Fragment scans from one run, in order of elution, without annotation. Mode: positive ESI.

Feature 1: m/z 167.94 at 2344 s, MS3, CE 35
strong (>30%): 109.9511 125.8863 137.9143 150.0107
medium (5-30%): 83.9806 127.1363 140.0887
weak (<5%): 108.0316 124.0123

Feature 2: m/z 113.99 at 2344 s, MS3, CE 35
strong (>30%): 95.8514

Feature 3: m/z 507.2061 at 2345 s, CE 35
strong (>30%): 489.1975
medium (5-30%): 302.1724 303.2273 309.1351 327.2344 345.1703 417.3706 428.2123 429.1464 453.1024 471.3735 488.4344
weak (<5%): 344.2599 363.2024 380.2957 395.1609 497.5881

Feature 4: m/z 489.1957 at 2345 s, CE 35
strong (>30%): 291.0376 309.1316 327.1033 345.1362 453.1248 471.3299
medium (5-30%): 182.9977 201.0439 435.2234
weak (<5%): 165.0706 227.0825 235.1033 236.1078 245.1769 417.1842 472.2695

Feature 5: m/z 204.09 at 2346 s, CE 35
strong (>30%): 113.9054 137.9858 167.9974 185.9903
medium (5-30%): 95.8981 125.9199 143.9137 150.0138 156.0154
weak (<5%): 195.0873

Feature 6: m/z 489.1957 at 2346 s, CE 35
strong (>30%): 311.2021 329.0872 347.1951 455.2046 473.2521
medium (5-30%): 184.9260 202.8029 277.7025 280.8549 293.1558 310.2291 328.2254 346.3423 437.2152 443.1455 445.2137 463.9173 472.4783

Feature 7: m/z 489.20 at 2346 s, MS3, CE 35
strong (>30%): 309.1552 327.1977
medium (5-30%): 165.0504 182.8691 245.1541 248.9828 263.2247 291.0172 344.5465 417.1571 435.1919 452.9268 471.1988
weak (<5%): 253.1571 345.3260 415.4886 460.4612

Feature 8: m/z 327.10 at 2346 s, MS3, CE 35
strong (>30%): 182.9863 278.4619
medium (5-30%): 108.9949 119.3397 127.0447 137.2407 146.5689 164.7087 165.3830 201.0393 245.3353 291.1420 309.2791
weak (<5%): 147.1959 234.8051

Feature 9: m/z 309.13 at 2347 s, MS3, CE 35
strong (>30%): 136.8561 198.9331 291.0370
medium (5-30%): 108.8296 110.5849 119.1381 123.0052 135.0912 154.9079 163.0374 164.7647 170.9151 173.2153 217.1692 219.2243 235.1458 245.1600 263.2688

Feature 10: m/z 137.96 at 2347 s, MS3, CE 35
strong (>30%): 110.0152
medium (5-30%): 69.1165 82.8644 110.9301

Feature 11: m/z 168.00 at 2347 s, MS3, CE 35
strong (>30%): 110.0208 125.9921 138.0588 149.9983
medium (5-30%): 98.1881 108.0537 122.0280 140.4510
weak (<5%): 94.0129 127.1158

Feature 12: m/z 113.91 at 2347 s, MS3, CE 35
strong (>30%): 95.9446

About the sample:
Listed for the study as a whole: food metagenome, blank sample
Acquired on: LTQ-FT (Thermo Fisher Scientific)
Sample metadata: food: Honey; organism: food metagenome
Study: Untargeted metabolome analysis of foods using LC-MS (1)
